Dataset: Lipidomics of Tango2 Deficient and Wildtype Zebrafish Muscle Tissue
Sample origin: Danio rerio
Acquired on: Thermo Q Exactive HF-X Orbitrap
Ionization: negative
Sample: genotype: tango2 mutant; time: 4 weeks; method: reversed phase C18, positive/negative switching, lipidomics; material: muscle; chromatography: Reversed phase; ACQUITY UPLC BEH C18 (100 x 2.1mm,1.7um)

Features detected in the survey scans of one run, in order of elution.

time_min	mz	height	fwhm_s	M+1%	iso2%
9.89	981.8649	4.4e5	11	-	-
9.89	870.5869	4.2e5	5	-	-
9.91	998.8752	7.1e5	13	-	-
9.91	1526.1685	6.1e5	5	-	-
9.91	863.5029	5.8e5	15	-	-
9.91	637.5794	2.9e5	9	-	-
9.93	760.5603	7.0e5	7	-	-
9.93	799.5840	6.9e5	5	-	-
9.93	898.5588	4.0e5	5	-	-
9.93	474.2868	3.4e5	30	-	-
9.95	969.5738	6.4e5	7	-	-
9.95	405.0158	3.2e5	40	-	-
9.98	1009.9087	5.8e5	9	-	-
9.98	1030.8804	5.4e5	11	-	-
9.98	397.3693	3.0e5	15	-	-
10.02	1577.1195	6.4e5	5	113	-
10.02	832.5542	5.9e5	7	-	-
10.02	699.4996	5.6e5	7	-	-
10.02	725.5158	4.4e5	5	-	-
10.02	339.2002	2.5e5	16	-	-
10.04	743.4870	7.3e5	7	-	-
10.04	279.2332	6.4e5	8	-	-
10.04	1628.1180	6.1e5	5	-	-
10.04	1551.1040	5.4e5	5	-	-
10.04	367.0185	4.3e5	29	-	-
10.04	228.9896	2.5e5	11	-	-
10.06	649.6155	6.2e5	12	-	-
10.06	488.1871	4.7e5	21	-	-
10.06	1015.5146	4.6e5	5	-	-
10.06	1534.0971	4.2e5	7	-	-
10.06	461.0033	3.3e5	35	-	-
10.06	266.9868	2.6e5	12	-	-
10.09	1522.0917	6.9e5	10	-	-
10.09	756.5222	6.3e5	8	-	-
10.09	864.5328	4.2e5	9	-	-
10.09	1548.1082	3.8e5	7	-	-
10.09	591.5735	3.7e5	8	-	-
10.09	722.5152	3.4e5	7	-	-
10.11	806.5012	6.6e5	55	67	-
10.13	255.8224	4.3e5	7	-	-
10.13	732.5564	4.3e5	5	-	-
10.13	257.8192	3.8e5	8	-	-
10.13	436.0273	2.6e5	9	-	-
10.15	780.5593	5.5e5	16	-	-
10.15	868.6101	3.8e5	5	-	-
10.17	966.5583	4.0e5	5	-	-
10.17	725.6426	3.4e5	8	-	-
10.17	880.5153	3.4e5	5	-	-
10.20	1039.5117	4.4e5	6	-	-
10.20	1662.1686	4.3e5	5	-	-
10.22	923.5716	6.9e5	5	-	-
10.22	868.5674	3.9e5	5	-	-
10.22	762.5947	3.9e5	10	-	-
10.24	647.6011	6.7e5	19	-	-
10.24	728.5711	6.6e5	5	-	-
10.24	203.0326	5.9e5	28	-	-
10.24	309.1744	4.3e5	31	-	-
10.24	804.4765	4.1e5	5	-	-
10.24	327.2334	4.0e5	7	-	-
10.24	391.0003	3.8e5	118	-	-
10.26	849.6224	5.0e5	7	-	-
10.26	235.9262	4.8e5	8	-	-
10.26	648.6040	4.7e5	13	-	-
10.26	288.2929	4.4e5	7	-	-
10.26	823.0770	3.0e5	24	-	-
10.26	216.9892	2.9e5	25	-	-
10.28	653.3952	7.0e5	9	-	-
10.28	670.4635	6.7e5	8	-	-
10.28	1543.1782	5.7e5	5	-	-
10.28	984.5433	5.5e5	7	-	-
10.28	645.5056	5.0e5	7	-	-
10.28	609.0345	4.5e5	25	-	-
10.28	810.5291	4.3e5	11	-	-
10.28	353.2007	3.2e5	27	-	-
10.28	474.2872	3.1e5	11	-	-
10.28	397.2273	2.8e5	22	-	-
10.30	1517.1451	5.9e5	7	-	-
10.30	820.5178	5.7e5	25	-	-
10.30	1765.9549	4.8e5	57	-	-
10.30	665.6117	4.8e5	12	-	-
10.33	539.7886	4.6e5	57	-	-
10.35	734.5168	5.1e5	11	-	-
10.35	257.8193	4.0e5	5	-	-
10.35	678.4394	3.2e5	7	-	-
10.37	951.4610	6.3e5	5	-	-
10.37	809.5200	6.0e5	24	-	-
10.37	849.5057	5.6e5	5	-	-
10.37	822.4861	5.5e5	8	-	-
10.37	838.0872	3.9e5	19	-	-
10.37	332.9971	2.7e5	13	-	-
10.39	746.6142	5.4e5	15	-	-
10.39	494.1071	2.8e5	5	-	-
10.42	301.6882	5.8e5	17	-	-
10.42	782.5747	5.6e5	8	-	-
10.42	863.6115	5.0e5	12	-	-
10.42	1365.9811	4.1e5	17	-	-
10.42	819.0803	3.7e5	15	-	-
10.42	370.9936	3.7e5	18	-	-
10.42	250.9944	3.0e5	13	-	-
10.44	1065.5296	6.2e5	7	-	-
10.44	663.6309	5.4e5	9	-	-
10.44	864.5385	4.1e5	15	-	-
10.44	849.5538	4.0e5	16	-	-
10.44	719.5884	3.8e5	12	-	-
10.44	1018.8444	3.6e5	16	-	-
10.44	299.9193	3.5e5	12	-	-
10.44	680.0290	2.7e5	8	-	-
10.44	283.0004	2.5e5	11	-	-
10.44	332.1133	2.4e5	12	-	-
10.44	387.0072	1.9e5	11	-	-
10.46	411.3849	6.6e5	8	-	-
10.46	1475.0855	3.7e5	7	-	-
10.46	218.9800	3.6e5	16	-	-
10.46	821.5231	3.1e5	16	-	-
10.46	1044.8580	2.9e5	12	-	-
10.46	794.0752	2.5e5	13	-	-
10.46	249.9786	2.4e5	12	-	-
10.48	755.5499	7.2e5	18	-	-
10.48	223.0284	6.8e5	21	-	-
10.48	1587.1377	5.7e5	7	-	-
10.48	823.5362	5.5e5	7	-	-
10.48	725.6436	4.5e5	15	-	-
10.48	822.5316	3.8e5	9	-	-
10.48	431.0125	3.5e5	17	-	-
10.48	387.0251	3.3e5	20	-	-
10.48	365.0038	3.2e5	8	-	-
10.48	264.9908	2.8e5	15	-	-
10.48	432.1245	2.7e5	7	-	-
10.48	245.0798	2.6e5	12	-	-
10.50	884.5846	7.3e5	5	-	-
10.50	846.6032	6.8e5	9	-	-
10.50	845.5306	5.0e5	5	-	-
10.50	793.5173	3.4e5	5	-	-
10.50	358.9946	2.1e5	12	-	-
10.53	728.5634	6.2e5	8	-	-
10.53	856.5156	4.9e5	17	-	-
10.53	311.1689	3.8e5	17	-	-
10.53	703.5139	2.9e5	5	-	-
10.53	460.1559	2.5e5	19	-	-
10.55	836.5847	6.7e5	8	-	-
10.55	221.8425	6.5e5	5	-	-
10.55	257.8194	4.6e5	5	-	-
10.55	776.5616	3.8e5	8	-	-
10.57	255.8225	5.4e5	7	-	-
10.57	880.5146	3.2e5	5	-	-
10.60	814.5966	4.7e5	5	-	-
10.66	451.0191	3.7e5	44	-	-
10.66	266.9866	3.5e5	26	-	-
10.68	698.5152	6.8e5	8	-	-
10.68	283.2645	5.1e5	24	-	-
10.68	1502.1031	4.2e5	7	-	-
10.68	367.0184	3.5e5	31	-	-
10.68	461.0037	3.3e5	69	-	-
10.71	673.4843	7.1e5	12	-	-
10.71	735.5843	6.2e5	28	-	-
10.71	1595.1157	6.2e5	5	-	-
10.71	605.5898	6.1e5	12	-	-
10.73	862.5311	6.7e5	11	-	-
10.73	681.0466	5.7e5	15	-	-
10.75	719.6579	5.1e5	19	-	-
10.77	635.6007	7.2e5	9	50	-
10.77	816.5196	5.3e5	5	-	-
10.77	621.5854	3.9e5	16	-	-
10.77	431.0126	3.2e5	35	-	-
10.80	1571.1502	3.1e5	5	-	-
10.82	778.3426	6.4e5	7	-	-
10.82	776.3454	5.1e5	5	-	-
10.82	492.1106	2.4e5	15	-	-
10.82	322.9937	2.0e5	15	-	-
10.82	455.0139	1.9e5	17	-	-
10.82	220.9842	1.7e5	11	-	-
10.84	913.5854	6.4e5	8	-	-
10.84	1017.5307	5.1e5	5	-	-
10.84	752.3250	4.5e5	7	-	-
10.84	266.1517	3.1e5	23	-	-
10.84	798.6034	3.0e5	12	-	-
10.86	944.5742	5.6e5	9	-	-
10.86	846.0826	4.5e5	28	-	-
10.86	353.2007	3.5e5	121	-	-
10.86	537.7948	2.1e5	9	-	-
10.89	1502.1222	4.4e5	5	112	-
10.89	860.5437	3.8e5	11	-	-
10.89	339.2001	3.5e5	11	-	-
10.89	297.2436	1.9e5	7	-	-
10.91	851.5209	7.0e5	7	-	-
10.91	856.5160	6.8e5	26	-	-
10.91	691.6631	6.0e5	9	49	-
10.91	808.5192	5.7e5	21	-	-
10.91	911.4703	4.1e5	5	-	-
10.91	861.5499	3.6e5	9	-	-
10.91	848.5492	3.5e5	42	-	-
10.91	633.6224	3.5e5	7	-	-
10.91	861.6015	2.8e5	8	-	-
10.91	420.9912	2.4e5	92	-	-
10.91	276.9908	2.2e5	9	-	-
10.93	846.6068	5.9e5	7	-	-
10.93	344.9971	1.8e5	8	-	-
10.95	598.5190	3.9e5	9	-	-
10.95	748.5023	3.6e5	39	-	-
10.95	760.5186	3.6e5	35	-	-
10.95	365.0037	2.2e5	7	-	-
10.97	800.5652	6.0e5	5	75	-
10.97	932.5730	2.9e5	11	-	-
10.97	560.0426	2.6e5	28	-	-
11.00	620.5282	7.2e5	7	-	-
11.00	574.5224	6.4e5	5	-	-
11.00	719.5899	3.0e5	60	-	-
11.00	619.6059	2.1e5	7	-	-
11.00	353.0039	2.0e5	13	-	-
11.00	622.5883	1.9e5	8	-	-
11.02	859.5284	7.3e5	8	-	-
11.02	218.8898	5.7e5	20	-	-
11.02	874.4739	5.3e5	5	-	-
11.02	464.3155	4.9e5	7	-	-
11.02	827.5219	3.8e5	5	-	-
11.02	649.6159	3.2e5	12	-	-
11.02	327.2333	2.3e5	13	-	-
11.02	397.2269	2.2e5	20	-	-
11.02	401.0046	1.9e5	13	-	-
11.02	264.9907	1.9e5	15	-	-
11.04	1548.1439	6.1e5	7	75	-
11.04	800.5011	4.7e5	11	-	-
11.04	840.5407	4.6e5	34	-	-
11.04	538.5223	4.0e5	5	-	-
11.04	1566.9718	2.5e5	9	-	-
11.04	363.0068	2.5e5	9	-	-
11.04	242.9869	2.3e5	27	-	-
11.04	228.9897	2.3e5	13	-	-
11.06	808.5671	7.2e5	13	80	-
11.06	835.5850	6.7e5	17	61	-
11.06	929.4777	5.5e5	11	-	-
11.06	1282.8142	3.7e5	5	-	-
11.06	320.9969	3.3e5	39	-	-
11.06	439.4163	2.6e5	5	-	-
11.06	496.1039	2.1e5	11	-	-
11.09	707.6589	5.1e5	11	48	-
11.11	390.8711	2.1e5	14	-	-
11.11	300.9914	2.0e5	15	-	-
11.13	828.5768	7.2e5	8	-	-
11.13	872.6214	5.0e5	7	-	-
11.13	857.5180	3.7e5	23	-	-
11.13	481.4273	2.6e5	19	-	-
11.13	356.9981	2.2e5	14	-	-
11.13	358.9947	2.2e5	35	-	-
11.13	423.0074	2.0e5	11	-	-
11.13	201.9407	1.9e5	8	-	-
11.13	413.0047	1.8e5	14	-	-
11.13	421.0117	1.8e5	15	-	-
11.13	324.9910	1.7e5	11	-	-
11.15	704.5619	7.2e5	7	-	-
11.15	840.6158	7.2e5	11	-	-
11.15	329.2489	4.3e5	6	-	-
11.15	859.5924	3.2e5	11	-	-
11.15	395.0119	2.0e5	22	-	-
11.15	397.0105	2.0e5	15	-	-
11.17	703.6633	6.6e5	8	59	-
11.17	937.4841	5.7e5	10	86	-
11.17	1047.4802	5.6e5	7	81	-
11.17	1610.1130	4.6e5	6	-	-
11.17	705.6784	3.8e5	14	-	-
11.17	204.9894	2.7e5	53	-	-
11.17	669.0537	2.4e5	46	-	-
11.17	606.5927	2.3e5	10	-	-
11.20	721.6738	3.1e5	12	-	-
11.20	305.0027	1.8e5	12	-	-
11.22	823.0761	3.2e5	28	-	-
11.22	405.0165	3.2e5	30	-	-
11.24	263.8898	2.9e5	11	-	-
11.24	363.0068	2.2e5	10	-	-
11.24	202.9396	2.1e5	11	-	-
11.24	312.9916	1.6e5	14	-	-
11.24	610.2080	1.5e5	10	-	-
11.27	749.5148	4.8e5	46	-	-
11.27	1017.8425	3.5e5	35	-	-
11.27	225.7985	3.4e5	14	-	-
11.27	975.4618	3.1e5	24	-	-
11.27	235.9262	2.7e5	14	-	-
11.27	818.5355	2.7e5	5	-	-
11.27	1075.0790	2.7e5	48	-	-
11.27	802.5635	2.2e5	5	-	-
11.27	375.0069	2.1e5	12	-	-
11.27	281.0029	1.6e5	11	-	-
11.27	445.0110	1.3e5	12	-	-
11.27	329.0038	1.3e5	5	-	-
11.29	764.5636	5.3e5	14	-	-
11.29	816.6186	4.1e5	14	-	-
11.29	674.5165	2.7e5	5	-	-
11.29	796.0862	2.7e5	24	-	-
11.29	861.6032	2.6e5	8	-	-
11.29	451.4530	2.4e5	18	-	-
11.29	227.7957	2.2e5	8	-	-
11.29	337.2059	1.9e5	24	-	-
11.29	321.2112	1.8e5	10	-	-
11.29	303.0065	1.6e5	11	-	-
11.31	900.6370	7.3e5	5	-	-
11.31	894.6267	3.9e5	10	-	-
11.31	321.8144	3.8e5	15	-	-
11.31	259.8165	3.7e5	10	-	-
11.34	844.5872	6.6e5	5	-	-
11.34	1235.8033	5.9e5	7	-	-
11.34	397.2273	2.9e5	7	-	-
11.34	521.0226	2.2e5	12	-	-
11.34	813.0731	2.1e5	15	-	-
11.34	379.0011	1.7e5	7	-	-
11.36	789.5662	4.9e5	11	-	-
11.36	373.0106	2.2e5	26	-	-
11.38	838.5569	6.8e5	80	-	-
11.38	1103.7639	6.5e5	7	-	-
11.38	874.5881	6.3e5	7	-	-
11.38	434.0267	2.7e5	33	-	-
11.38	747.6156	2.6e5	14	-	-
11.38	750.5153	2.4e5	9	-	-
11.38	365.0038	2.1e5	9	-	-
11.38	310.9946	1.8e5	12	-	-
11.40	299.9194	3.3e5	60	-	-
11.40	717.6797	2.9e5	11	-	-
11.40	1566.9749	2.6e5	16	-	-
11.40	296.9971	2.0e5	27	-	-
11.40	495.4433	1.8e5	11	-	-
11.40	423.0069	1.7e5	8	-	-
11.40	255.2333	1.6e5	5	-	-
11.43	301.6891	7.1e5	22	-	-
11.43	1612.1985	5.8e5	5	-	-
11.43	890.5707	5.1e5	5	-	-
11.43	884.5756	3.8e5	5	-	-
11.43	281.2489	3.6e5	5	-	-
11.43	867.0855	2.5e5	15	-	-
11.43	1466.9804	2.4e5	10	-	-
11.43	415.0188	2.1e5	29	-	-
11.43	283.0007	2.1e5	14	-	-
11.43	331.0004	1.6e5	15	-	-
11.45	761.7063	3.9e5	13	-	-
11.45	849.5554	2.9e5	15	-	-
11.45	206.9727	2.6e5	115	-	-
11.45	511.0384	2.1e5	19	-	-
11.45	262.9944	1.9e5	19	-	-
11.45	432.9915	1.7e5	11	-	-
11.47	860.6357	6.2e5	14	-	-
11.47	218.8983	5.5e5	16	-	-
11.47	235.9262	2.9e5	30	-	-
11.47	248.9960	2.8e5	59	-	-
11.47	465.4683	2.7e5	17	-	-
11.47	244.9845	2.3e5	20	-	-
11.49	880.5699	6.9e5	5	71	-
11.49	824.6225	3.1e5	7	-	-
11.49	539.0325	2.3e5	49	-	-
11.49	226.9714	2.2e5	58	-	-
11.52	828.5777	6.0e5	5	-	-
11.52	689.4033	4.2e5	7	-	-
11.52	582.5309	2.8e5	13	-	-
11.52	367.0349	1.8e5	8	-	-
11.54	254.9868	2.6e5	16	-	-
11.54	455.0138	2.3e5	33	-	-
11.54	851.1070	2.1e5	11	-	-
11.54	433.0106	1.6e5	9	-	-
11.56	864.5157	2.7e5	11	-	-
11.56	283.0005	2.2e5	36	-	-
11.56	242.9871	2.0e5	17	-	-
11.56	240.9898	1.7e5	11	-	-
11.58	1249.6554	7.2e5	5	-	-
11.58	1115.7409	5.7e5	5	-	-
11.58	1114.7356	5.0e5	5	-	-
11.58	757.4170	5.0e5	7	-	-
11.58	341.0034	3.4e5	56	-	-
11.58	813.0729	3.2e5	26	-	-
11.58	762.6024	3.1e5	59	-	-
11.58	983.8440	3.1e5	5	-	-
11.58	862.5186	2.6e5	12	-	-
11.58	840.5393	2.2e5	18	-	-
11.58	1018.8426	2.0e5	9	-	-
11.58	375.0070	1.4e5	9	-	-
11.61	931.4932	6.0e5	5	67	-
11.61	301.6740	4.5e5	15	-	-
11.61	440.9971	3.0e5	116	-	-
11.61	830.5922	2.3e5	12	-	-
11.61	705.6793	2.0e5	8	-	-
11.61	272.9968	1.4e5	16	-	-
11.63	786.5320	6.7e5	70	51	-
11.63	829.5344	5.0e5	5	-	-
11.63	724.5845	3.8e5	8	-	-
11.63	1566.9713	2.7e5	57	-	-
11.65	908.6411	5.2e5	7	-	-
11.65	807.5995	2.4e5	7	-	-
11.65	298.9937	2.1e5	41	-	-
11.67	828.3757	4.2e5	5	-	-
11.67	449.0052	1.9e5	15	-	-
11.67	822.5345	1.6e5	12	-	-
11.67	473.0054	1.5e5	10	-	-
11.70	228.9897	2.3e5	19	-	-
11.70	223.8393	2.1e5	9	-	-
11.70	381.2321	1.6e5	12	-	-
11.72	875.6894	5.6e5	6	-	-
11.72	242.1764	1.7e5	11	-	-
11.72	453.0359	1.7e5	12	-	-
11.72	377.0046	1.7e5	10	-	-
11.72	297.2438	1.6e5	19	-	-
11.74	760.5886	7.0e5	7	43	-
11.74	731.6955	5.1e5	20	59	-
11.74	626.5495	4.9e5	12	-	-
11.74	775.5290	2.1e5	12	-	-
